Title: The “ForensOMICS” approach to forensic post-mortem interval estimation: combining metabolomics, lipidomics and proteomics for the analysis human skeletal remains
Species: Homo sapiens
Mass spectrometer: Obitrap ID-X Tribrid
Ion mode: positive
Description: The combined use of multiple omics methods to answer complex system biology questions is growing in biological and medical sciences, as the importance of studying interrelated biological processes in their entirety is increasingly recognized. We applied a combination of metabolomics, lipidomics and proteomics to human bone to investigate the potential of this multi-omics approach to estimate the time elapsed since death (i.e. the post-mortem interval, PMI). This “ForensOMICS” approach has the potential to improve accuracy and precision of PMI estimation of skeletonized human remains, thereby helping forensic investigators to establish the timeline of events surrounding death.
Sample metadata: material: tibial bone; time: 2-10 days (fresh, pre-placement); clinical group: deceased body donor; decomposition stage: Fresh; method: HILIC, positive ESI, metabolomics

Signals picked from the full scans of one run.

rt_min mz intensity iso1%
2.14 772.4660 2.8e5 -
2.14 904.6913 2.7e5 -
2.14 816.6384 2.3e5 -
2.14 827.5784 2.2e5 -
2.14 380.2770 2.0e5 -
2.14 372.2741 1.8e5 -
2.14 578.9191 1.5e5 -
2.14 301.2154 8.7e4 -
2.14 100.4256 7.5e4 -
2.14 117.0906 7.4e4 -
2.15 587.4140 2.2e5 -
2.15 338.2680 1.9e5 -
2.15 336.2525 1.7e5 -
2.15 237.1691 1.6e5 -
2.16 764.0288 2.7e5 -
2.16 529.7046 2.4e5 -
2.16 193.1429 2.1e5 -
2.16 515.3639 1.2e5 -
2.16 372.2222 8.6e4 -
2.17 111.0913 1.7e5 -
2.17 555.3950 1.1e5 -
2.17 542.3884 9.6e4 -
2.17 600.9314 8.0e4 -
2.17 172.1327 5.6e4 -
2.18 601.7544 3.0e5 -
2.18 645.3991 2.3e5 91
2.18 491.8747 1.1e5 -
2.18 899.7871 8.1e4 -
2.18 367.2095 8.0e4 -
2.18 279.1582 7.3e4 -
2.18 251.1847 6.9e4 -
2.19 393.2247 2.8e5 -
2.19 544.3798 2.8e5 104
2.19 948.7171 2.8e5 -
2.19 808.0550 2.7e5 -
2.19 667.9138 2.6e5 -
2.19 439.2769 2.6e5 -
2.19 880.8202 2.4e5 -
2.19 904.5465 2.4e5 -
2.19 772.6122 2.4e5 -
2.19 816.4938 2.2e5 -
2.19 461.2899 2.1e5 73
2.19 666.9714 2.0e5 -
2.19 920.6855 2.0e5 -
2.19 377.2304 2.0e5 -
2.19 215.1249 2.0e5 -
2.19 907.8442 1.9e5 -
2.19 616.4311 1.9e5 -
2.19 667.4129 1.8e5 -
2.19 832.6329 1.6e5 -
2.19 916.8279 1.6e5 78
2.19 881.7535 1.6e5 -
2.19 100.1819 1.6e5 -
2.19 526.4305 1.6e5 -
2.19 195.1374 1.6e5 -
2.19 295.2259 1.6e5 -
2.19 622.9449 1.5e5 -
2.19 100.1799 1.5e5 -
2.19 933.8630 1.5e5 -
2.19 100.2356 1.4e5 -
2.19 993.7468 1.3e5 -
2.19 684.5610 1.3e5 -
2.19 907.7697 1.2e5 -
2.19 100.2376 1.2e5 -
2.19 437.2351 1.1e5 -
2.19 873.7716 1.0e5 -
2.19 483.8782 1.0e5 -
2.19 277.2155 1.0e5 -
2.19 351.2145 9.7e4 -
2.19 335.2209 7.7e4 -
2.20 187.1072 2.4e5 -
2.20 209.1377 2.5e5 -
2.20 368.4249 1.5e5 -
2.21 229.1176 1.0e5 -
2.21 360.3619 7.8e4 -
2.21 630.9419 5.0e4 -
2.22 483.3028 1.6e5 -
2.22 340.3569 1.4e5 -
2.22 908.7726 6.8e4 -
2.22 617.0970 6.6e4 -
2.22 328.2656 5.8e4 -
2.22 133.0855 4.3e4 -
2.23 505.3163 1.4e5 54
2.23 270.3147 1.2e5 -
2.24 630.4395 8.4e4 -
2.24 428.2484 8.3e4 -
2.25 613.7622 2.9e5 -
2.25 342.3724 2.2e5 -
2.25 688.9839 1.9e5 -
2.25 710.9973 1.7e5 -
2.25 969.6685 1.5e5 -
2.25 733.0100 1.5e5 -
2.25 559.0551 1.3e5 115
2.25 829.5665 1.3e5 -
2.25 674.4670 1.2e5 -
2.25 522.9998 1.1e5 -
2.25 660.9850 1.0e5 -
2.25 621.8928 8.9e4 -
2.25 533.3390 8.7e4 -
2.25 358.2427 7.9e4 -
2.25 395.3047 7.8e4 -
2.25 921.6892 6.4e4 -
2.25 472.2742 5.7e4 -
2.25 514.3893 5.6e4 -
2.25 711.4387 5.5e4 -
2.25 690.9947 5.4e4 -
2.25 105.0718 5.3e4 -
2.25 314.1700 5.0e4 -
2.25 489.3134 4.8e4 -
2.25 892.8256 4.6e4 -
2.25 105.1275 3.7e4 -
2.25 468.3883 3.7e4 -
2.25 371.2271 3.6e4 -
2.26 573.7310 1.1e5 73
2.26 918.8378 7.7e4 -
2.26 729.5903 7.2e4 -
2.26 186.1119 7.0e4 -
2.26 245.1353 5.5e4 -
2.26 314.2165 5.5e4 -
2.26 877.6636 5.4e4 -
2.26 105.0737 4.0e4 -
2.27 223.1533 2.3e5 -
2.28 732.5092 1.8e5 -
2.28 348.2526 1.6e5 -
2.28 286.3095 1.3e5 -
2.28 257.0988 9.6e4 -
2.28 599.3788 9.4e4 -
2.28 433.2830 9.3e4 -
2.28 614.0973 8.7e4 -
2.28 628.7723 8.6e4 -
2.28 675.4716 8.4e4 -
2.28 696.9823 7.1e4 -
2.28 201.1091 6.8e4 -
2.28 852.0809 6.8e4 -
2.28 250.9992 6.3e4 -
2.28 711.9403 5.7e4 -
2.28 606.7485 5.2e4 -
2.29 527.3286 1.3e5 67
2.29 631.1035 1.2e5 -
2.29 402.2691 1.1e5 -
2.29 930.6346 6.4e4 -
2.29 312.3253 6.3e4 -
2.29 733.9542 5.2e4 -
2.29 267.1793 4.6e4 -
2.30 588.4057 8.4e4 83
2.30 199.1070 4.4e4 -
2.31 628.4377 2.0e5 -
2.31 860.6651 1.9e5 -
2.31 754.5212 1.6e5 96
2.31 991.6818 1.6e5 -
2.31 665.4177 1.4e5 -
2.31 652.7913 1.3e5 -
2.31 964.7119 1.2e5 -
2.31 789.6113 4.6e4 -
2.32 776.5350 2.4e5 60
2.32 228.2679 2.1e5 -
2.32 905.6936 1.5e5 -
2.32 134.0629 1.4e5 -
2.32 558.4161 1.3e5 -
2.32 446.2951 1.2e5 -
2.32 425.3103 1.1e5 -
2.32 346.2764 1.0e5 -
2.32 616.9582 8.4e4 -
2.32 133.0855 8.3e4 -
2.32 874.0944 7.7e4 -
2.32 851.5785 7.1e4 -
2.34 798.5482 2.1e5 -
2.34 411.3214 1.6e5 -
2.34 483.3757 1.5e5 -
2.34 549.3420 1.5e5 42
2.34 731.4576 1.4e5 -
2.34 933.6395 1.3e5 -
2.34 718.4933 1.0e5 -
2.34 571.3553 9.7e4 -
2.34 740.5080 9.3e4 -
2.34 700.5556 9.3e4 -
2.34 656.5300 8.1e4 -
2.34 594.9445 7.5e4 -
2.34 506.3918 7.4e4 -
2.34 219.1737 7.4e4 -
2.34 614.4824 6.9e4 -
2.34 977.6659 6.2e4 -
2.34 452.3941 6.2e4 -
2.34 521.3346 6.0e4 -
2.34 735.0208 5.7e4 -
2.34 149.0705 5.5e4 -
2.34 892.8256 5.2e4 -
2.34 965.7165 5.2e4 -
2.34 804.4876 4.5e4 -
2.34 483.4080 4.5e4 -
2.35 799.0492 9.3e4 -
2.35 603.0809 7.9e4 152
2.35 553.3863 6.6e4 -
2.35 490.3213 5.9e4 -
2.35 377.3261 5.0e4 -
2.35 333.2991 3.6e4 -
2.36 820.5616 8.1e4 -
2.36 568.0613 4.9e4 -
2.37 290.2471 2.9e5 -
2.37 762.5194 7.8e4 70
2.37 571.8570 5.5e4 -
2.37 775.9846 5.5e4 -
2.37 479.3090 5.1e4 -
2.37 534.7189 3.6e4 -
2.37 533.8416 3.4e4 -
2.37 409.3058 2.6e5 -
2.37 711.1590 1.3e5 -
2.37 244.2054 1.2e5 -
2.37 471.7949 1.1e5 -
2.37 258.1118 1.1e5 -
2.37 469.3602 9.1e4 -
2.37 149.0229 7.8e4 -
2.37 128.0702 7.6e4 -
2.37 564.0701 7.4e4 -
2.37 612.5030 6.6e4 -
2.37 617.7564 6.2e4 79
2.37 127.0579 5.2e4 -
2.37 740.4628 4.9e4 -
2.38 567.7270 6.1e4 -
2.39 593.3678 6.5e4 -
2.39 582.7374 5.8e4 -
2.39 431.2873 4.9e4 -
2.39 534.3463 4.8e4 -
2.39 102.1274 3.5e4 -
2.41 725.8341 9.1e4 -
2.41 273.1439 9.1e4 -
2.41 578.7460 4.8e4 -
2.41 565.3597 4.4e4 -
2.42 214.2525 2.9e5 -
2.42 173.4580 1.7e5 -
2.42 372.3472 9.4e4 -
2.42 559.1380 8.3e4 -
2.42 597.0779 5.0e4 113
2.42 611.7530 4.4e4 -
2.42 577.8671 3.7e4 107
2.42 593.8696 3.7e4 -
2.42 662.1181 3.6e4 -
2.42 540.4461 3.3e4 -
2.43 383.2904 2.5e5 37
2.43 570.1446 1.3e5 -
2.43 558.8873 9.9e4 100
2.43 508.9934 3.2e4 -
2.43 936.5662 3.2e4 -
2.45 569.8938 1.2e5 93
2.45 405.2720 5.5e4 -
2.45 251.1361 4.2e4 -
2.45 123.1164 3.4e4 -
2.45 555.8541 3.4e4 -
2.46 753.8473 3.0e5 150
2.46 729.8285 2.6e5 124
2.46 768.5236 2.0e5 126
2.46 744.5033 1.3e5 127
2.46 592.1581 1.1e5 -
2.46 134.0596 1.1e5 -
2.46 783.1977 8.9e4 132
2.46 580.9004 8.7e4 77
2.46 229.1541 8.5e4 -
2.46 552.1307 6.7e4 -
2.46 615.3815 6.6e4 -
2.46 596.3762 5.9e4 -
2.46 511.3262 5.9e4 -
2.46 467.3006 5.7e4 -
2.46 708.5104 5.4e4 -
2.46 523.6687 5.1e4 -
2.46 622.3959 4.6e4 -
2.46 688.4333 4.5e4 -
2.46 551.8794 4.1e4 -
2.46 178.1221 3.8e4 -
2.46 994.7498 3.4e4 -
2.47 581.1512 1.2e5 -
2.47 308.2213 9.5e4 -
2.47 563.1370 6.9e4 -
2.47 172.0963 7.1e4 -
2.48 759.1786 7.2e4 121
2.48 402.2668 6.7e4 -
2.48 798.5441 4.8e4 -
2.48 602.9137 4.6e4 -
2.48 357.2744 4.4e4 -
2.48 611.3864 3.3e4 -
2.49 340.1961 1.6e5 -
2.49 603.4150 7.4e4 -
2.49 613.9201 4.6e4 -
2.49 170.1171 4.5e4 -
2.49 644.4072 3.2e4 -
2.50 209.1378 1.4e5 -
2.50 603.1643 9.2e4 -
2.50 614.1708 6.8e4 -
2.50 562.8864 6.0e4 -
2.50 574.1434 5.8e4 -
2.50 591.9070 5.1e4 -
2.50 574.3947 5.0e4 -
2.50 582.0360 4.8e4 -
2.50 279.1431 4.1e4 -
2.50 773.8541 4.0e4 193
2.50 713.0082 3.6e4 -
2.50 710.4479 3.4e4 -
2.50 909.7844 3.2e4 -
2.51 231.1197 5.4e4 -
2.51 596.7114 4.1e4 -
2.51 585.1502 3.8e4 -
2.51 596.1566 3.7e4 -
2.51 666.4225 3.7e4 -
2.51 584.8987 3.7e4 103
2.51 788.5297 3.2e4 116
2.52 355.2586 5.1e4 -
2.52 797.8734 4.9e4 115
2.52 501.3821 4.0e4 -
2.52 757.0340 3.7e4 -
2.53 108.0553 4.8e4 -
2.55 631.4125 4.0e4 83
2.55 754.4736 3.6e4 -
2.56 563.4016 1.4e5 -
2.56 238.1643 9.6e4 -
2.56 682.9977 8.9e4 -
2.56 440.3478 7.7e4 -
2.56 727.0239 7.1e4 -
2.56 508.4562 6.1e4 40
2.56 243.1197 5.1e4 -
2.56 934.8697 4.4e4 -
2.56 608.0964 4.2e4 -
2.56 622.7714 3.8e4 -
2.56 760.4619 3.5e4 -
2.56 892.5396 3.4e4 -
2.56 375.3468 3.4e4 -
2.56 908.7728 3.3e4 -
2.56 416.2490 3.3e4 -
2.57 304.2991 1.7e5 -
2.57 675.4382 8.5e4 75
2.57 332.3304 6.7e4 -
2.57 653.4244 6.6e4 56
2.57 424.3630 5.4e4 -
2.57 514.3894 4.9e4 -
2.57 685.5643 4.6e4 -
2.57 931.6336 4.0e4 -
2.57 503.3113 3.8e4 -
2.57 716.4364 3.8e4 -
2.57 804.4877 3.7e4 -
2.57 420.4043 3.4e4 -
2.57 597.5119 3.2e4 -
2.58 438.3321 1.7e5 -
2.58 327.3808 6.2e4 -
2.58 537.5342 5.4e4 -
2.58 547.3363 4.8e4 -
2.58 841.5224 3.7e4 -
2.58 624.9559 3.4e4 -
2.59 741.4764 1.3e5 60
2.59 253.1638 6.4e4 -
2.59 664.4561 5.3e4 -
2.59 722.5083 4.8e4 -
2.60 412.3165 1.8e5 -
2.60 367.2099 4.9e4 -
2.61 429.3317 2.4e5 -
2.61 407.2899 2.3e5 -
2.61 335.2209 1.1e5 -
2.61 719.4644 1.1e5 -
2.61 271.1645 1.0e5 -
2.61 697.9533 9.4e4 -
2.61 763.9919 9.1e4 -
2.61 257.1489 8.8e4 -
2.61 330.2014 8.4e4 -
2.61 393.2247 8.0e4 -
2.61 295.2260 6.9e4 -
2.61 312.1546 6.8e4 -
2.61 807.5162 6.3e4 126
2.61 149.0705 5.6e4 -
2.61 279.1583 4.5e4 -
2.62 760.5826 2.9e5 -
2.62 734.5671 2.7e5 -
2.62 286.1389 2.5e5 -
2.62 344.1811 2.4e5 -
2.62 227.1021 2.1e5 -
2.62 355.1971 2.0e5 -
2.62 366.1632 1.9e5 -
2.62 256.1648 1.8e5 -
2.62 788.6097 1.7e5 38
2.62 128.0702 1.5e5 -
2.62 758.5674 1.5e5 -
2.62 267.0944 1.5e5 -
2.62 227.1385 1.4e5 -
2.62 786.5982 1.3e5 51
2.62 385.2077 1.3e5 -
2.62 474.2901 1.3e5 -
2.62 239.1380 1.3e5 -
2.62 785.5034 1.3e5 62
2.62 121.9658 1.2e5 -
2.62 402.2335 1.2e5 -
2.62 351.2158 1.2e5 -
2.62 458.3583 1.2e5 -
2.62 186.2211 1.1e5 -
2.62 232.0267 1.1e5 -
2.62 315.2018 1.1e5 -
2.62 284.1596 1.0e5 -
2.62 116.0702 9.8e4 -
2.62 269.1488 9.8e4 -
2.62 518.3158 9.5e4 -
2.62 186.1119 9.2e4 -
2.62 268.1285 8.8e4 -
2.62 123.0437 8.3e4 -
2.62 229.1175 8.2e4 -
2.62 103.9552 8.0e4 -
